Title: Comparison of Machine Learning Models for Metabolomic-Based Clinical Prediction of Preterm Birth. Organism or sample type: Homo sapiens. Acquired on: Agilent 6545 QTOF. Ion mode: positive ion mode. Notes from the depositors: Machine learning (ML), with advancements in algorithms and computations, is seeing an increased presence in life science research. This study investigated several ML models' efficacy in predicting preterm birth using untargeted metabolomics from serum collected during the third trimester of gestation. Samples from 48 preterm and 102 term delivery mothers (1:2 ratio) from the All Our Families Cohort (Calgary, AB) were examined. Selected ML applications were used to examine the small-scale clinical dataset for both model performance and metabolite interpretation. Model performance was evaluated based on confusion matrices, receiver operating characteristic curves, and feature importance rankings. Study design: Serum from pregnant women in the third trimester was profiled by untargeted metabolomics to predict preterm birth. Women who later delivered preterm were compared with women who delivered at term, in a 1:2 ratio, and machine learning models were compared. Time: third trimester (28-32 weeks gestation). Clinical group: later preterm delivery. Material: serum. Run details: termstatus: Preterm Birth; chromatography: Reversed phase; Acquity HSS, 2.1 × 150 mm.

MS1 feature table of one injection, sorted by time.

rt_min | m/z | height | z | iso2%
9.00 | 514.315 | 1.1e3 | 1 | -
9.00 | 119.086 | 9.2e2 | - | -
9.00 | 227.083 | 6.4e2 | - | -
9.00 | 498.308 | 9.2e2 | - | -
9.00 | 234.148 | 6.3e2 | - | -
9.00 | 622.388 | 4.8e2 | - | -
9.00 | 281.138 | 3.9e2 | - | -
9.01 | 520.321 | 6.1e2 | - | -
9.01 | 235.166 | 4.0e2 | - | -
9.02 | 490.289 | 6.6e2 | - | -
9.02 | 124.964 | 3.3e2 | - | -
9.02 | 295.189 | 1.2e3 | - | -
9.02 | 253.631 | 7.7e2 | - | -
9.02 | 187.586 | 7.4e2 | - | -
9.02 | 285.202 | 3.9e2 | - | -
9.03 | 323.158 | 4.6e2 | - | -
9.03 | 600.376 | 3.4e2 | - | -
9.03 | 558.419 | 4.0e2 | - | -
9.04 | 569.328 | 5.3e2 | - | -
9.04 | 498.809 | 5.0e2 | - | -
9.04 | 476.796 | 5.3e2 | - | -
9.04 | 495.830 | 4.1e2 | - | -
9.04 | 186.185 | 4.1e2 | - | -
9.05 | 564.378 | 5.9e2 | - | -
9.07 | 619.401 | 4.9e2 | - | -
9.07 | 224.143 | 4.5e2 | - | -
9.07 | 239.162 | 3.3e2 | - | -
9.08 | 476.295 | 1.3e3 | - | -
9.08 | 547.344 | 4.7e2 | - | -
9.08 | 290.208 | 3.8e2 | - | -
9.09 | 495.127 | 4.3e2 | - | -
9.09 | 454.783 | 7.7e2 | - | -
9.10 | 265.572 | 4.0e2 | - | -
9.10 | 251.163 | 5.6e2 | - | -
9.10 | 279.192 | 4.9e2 | - | -
9.10 | 335.218 | 4.4e2 | - | -
9.10 | 275.161 | 4.2e2 | - | -
9.10 | 238.170 | 4.2e2 | - | -
9.11 | 451.163 | 1.1e3 | - | -
9.11 | 405.224 | 5.1e2 | - | -
9.11 | 578.362 | 3.5e2 | - | -
9.12 | 454.282 | 1.4e3 | - | -
9.12 | 473.817 | 4.7e2 | - | -
9.12 | 514.393 | 3.6e2 | - | -
9.12 | 473.145 | 1.4e3 | - | -
9.12 | 121.088 | 4.1e2 | - | -
9.13 | 190.159 | 1.7e3 | - | -
9.13 | 276.195 | 1.6e3 | - | -
9.13 | 520.351 | 6.3e2 | - | -
9.13 | 198.602 | 4.3e2 | - | -
9.14 | 429.791 | 5.8e2 | - | -
9.14 | 311.146 | 3.2e2 | - | -
9.15 | 92.006 | 3.2e2 | - | -
9.15 | 293.208 | 5.6e2 | - | -
9.15 | 307.224 | 5.3e2 | - | -
9.16 | 432.268 | 1.7e3 | - | -
9.16 | 637.393 | 3.2e2 | - | -
9.17 | 298.346 | 1.3e3 | 1 | -
9.17 | 518.322 | 8.9e2 | - | -
9.17 | 329.208 | 3.3e2 | - | -
9.17 | 451.804 | 5.5e2 | - | -
9.18 | 425.214 | 9.0e2 | - | -
9.18 | 432.770 | 8.5e2 | - | -
9.18 | 556.349 | 3.5e2 | - | -
9.18 | 255.157 | 3.5e2 | - | -
9.18 | 68.495 | 3.1e2 | - | -
9.18 | 540.305 | 3.5e2 | - | -
9.18 | 92.503 | 3.3e2 | - | -
9.19 | 117.959 | 3.8e2 | - | -
9.19 | 430.292 | 3.8e2 | - | -
9.20 | 495.189 | 6.8e2 | - | -
9.20 | 534.336 | 3.3e2 | - | -
9.21 | 410.256 | 1.7e3 | - | -
9.21 | 365.172 | 1.4e3 | 1 | -
9.21 | 324.141 | 7.7e2 | - | -
9.21 | 542.324 | 6.8e2 | - | -
9.21 | 235.166 | 5.1e2 | - | -
9.21 | 470.367 | 3.2e2 | - | -
9.21 | 112.956 | 3.2e2 | - | -
9.21 | 593.869 | 3.8e2 | - | -
9.21 | 462.304 | 3.4e2 | - | -
9.22 | 445.279 | 8.5e2 | - | -
9.22 | 427.268 | 3.4e2 | - | -
9.23 | 356.278 | 6.2e2 | - | -
9.23 | 797.521 | 5.2e2 | - | -
9.23 | 615.381 | 4.4e2 | - | -
9.23 | 90.976 | 3.1e2 | - | -
9.23 | 242.117 | 6.7e2 | - | -
9.23 | 319.187 | 4.0e2 | - | -
9.25 | 410.757 | 8.1e2 | 2 | -
9.25 | 397.255 | 1.0e3 | - | -
9.25 | 511.286 | 5.1e2 | - | -
9.25 | 399.263 | 3.2e2 | - | -
9.26 | 407.778 | 5.0e2 | - | -
9.26 | 92.503 | 3.7e2 | - | -
9.26 | 439.229 | 1.6e3 | 1 | -
9.26 | 593.367 | 6.7e2 | - | -
9.27 | 265.177 | 3.2e2 | - | -
9.28 | 130.966 | 4.0e2 | - | -
9.28 | 512.323 | 3.1e2 | - | -
9.29 | 305.208 | 9.3e2 | - | -
9.29 | 568.877 | 3.8e2 | - | -
9.29 | 571.355 | 9.5e2 | - | -
9.30 | 279.098 | 5.6e2 | - | -
9.30 | 295.189 | 4.6e2 | - | -
9.30 | 124.964 | 3.5e2 | - | -
9.30 | 282.278 | 3.2e2 | - | -
9.30 | 753.495 | 9.9e2 | 1 | -
9.30 | 351.156 | 3.1e2 | - | -
9.31 | 571.856 | 5.4e2 | - | -
9.32 | 388.243 | 1.5e3 | 2 | -
9.33 | 679.458 | 1.3e3 | 1 | -
9.33 | 235.167 | 3.3e2 | - | -
9.34 | 549.843 | 7.4e2 | - | -
9.35 | 431.297 | 1.5e3 | - | -
9.35 | 546.864 | 4.7e2 | - | -
9.35 | 383.166 | 7.0e2 | - | -
9.35 | 267.192 | 3.3e2 | - | -
9.36 | 549.341 | 1.2e3 | 1 | -
9.36 | 92.005 | 3.4e2 | - | -
9.36 | 516.305 | 6.8e2 | - | -
9.37 | 266.639 | 7.6e2 | - | -
9.37 | 365.171 | 1.2e3 | - | -
9.37 | 527.830 | 7.5e2 | - | -
9.39 | 710.472 | 5.8e2 | - | -
9.39 | 415.210 | 5.5e2 | - | -
9.39 | 511.286 | 5.0e2 | - | -
9.39 | 524.851 | 7.0e2 | 2 | -
9.39 | 353.228 | 3.8e2 | - | -
9.40 | 414.326 | 3.4e2 | - | -
9.41 | 527.329 | 1.6e3 | - | -
9.41 | 170.097 | 6.9e2 | - | -
9.41 | 90.976 | 3.5e2 | - | -
9.41 | 366.229 | 5.0e2 | - | -
9.41 | 186.981 | 3.6e2 | - | -
9.41 | 704.513 | 3.5e2 | - | -
9.42 | 274.180 | 1.8e3 | 1 | -
9.42 | 57.069 | 4.6e2 | - | -
9.43 | 439.229 | 1.4e3 | - | -
9.43 | 178.088 | 8.9e2 | - | -
9.43 | 217.159 | 6.7e2 | - | -
9.44 | 298.177 | 1.6e3 | - | -
9.44 | 366.165 | 1.4e3 | 1 | -
9.44 | 259.168 | 1.1e3 | - | -
9.44 | 336.195 | 1.0e3 | 2 | -
9.44 | 291.156 | 7.8e2 | - | -
9.44 | 360.147 | 6.1e2 | - | -
9.44 | 228.101 | 4.8e2 | - | -
9.44 | 329.208 | 4.3e2 | - | -
9.44 | 247.166 | 3.5e2 | - | -
9.44 | 279.193 | 3.3e2 | - | -
9.44 | 401.174 | 1.5e3 | - | -
9.44 | 505.817 | 1.0e3 | - | -
9.44 | 220.133 | 8.4e2 | - | -
9.44 | 573.365 | 5.6e2 | - | -
9.44 | 551.382 | 4.9e2 | - | -
9.44 | 234.185 | 4.6e2 | - | -
9.44 | 231.174 | 4.5e2 | - | -
9.44 | 258.080 | 3.7e2 | - | -
9.44 | 229.099 | 3.4e2 | - | -
9.45 | 666.445 | 7.3e2 | - | -
9.45 | 367.208 | 6.9e2 | - | -
9.45 | 157.575 | 5.2e2 | - | -
9.45 | 421.118 | 4.7e2 | - | -
9.45 | 418.164 | 3.5e2 | - | -
9.45 | 227.101 | 5.4e2 | - | -
9.45 | 325.176 | 3.8e2 | - | -
9.46 | 485.145 | 8.1e2 | - | -
9.46 | 332.331 | 8.8e2 | - | -
9.46 | 502.838 | 8.4e2 | - | -
9.47 | 305.208 | 8.6e2 | - | -
9.47 | 660.488 | 4.2e2 | - | -
9.47 | 478.291 | 3.5e2 | - | -
9.49 | 337.104 | 1.8e3 | 1 | -
9.49 | 92.503 | 3.8e2 | - | -
9.50 | 105.953 | 3.1e2 | - | -
9.50 | 483.804 | 1.3e3 | 2 | -
9.50 | 372.346 | 3.3e2 | - | -
9.51 | 359.218 | 6.7e2 | - | -
9.51 | 503.340 | 4.1e2 | - | -
9.51 | 310.157 | 3.9e2 | - | -
9.51 | 317.172 | 3.7e2 | - | -
9.52 | 480.825 | 1.0e3 | 2 | -
9.52 | 341.208 | 1.1e3 | - | -
9.52 | 332.138 | 7.2e2 | - | -
9.53 | 215.582 | 5.3e2 | - | -
9.53 | 666.415 | 3.5e2 | - | -
9.53 | 140.951 | 3.2e2 | - | -
9.54 | 279.156 | 1.1e3 | - | -
9.54 | 472.312 | 3.6e2 | - | -
9.55 | 644.401 | 5.9e2 | 2 | -
9.56 | 209.154 | 4.5e2 | - | -
9.56 | 462.292 | 4.1e2 | - | -
9.56 | 247.167 | 3.3e2 | - | -
9.56 | 111.020 | 3.1e2 | - | -
9.57 | 357.278 | 7.0e2 | - | -
9.57 | 200.201 | 6.2e2 | - | -
9.57 | 622.891 | 5.0e2 | - | -
9.57 | 616.461 | 4.4e2 | - | -
9.57 | 619.911 | 3.6e2 | - | -
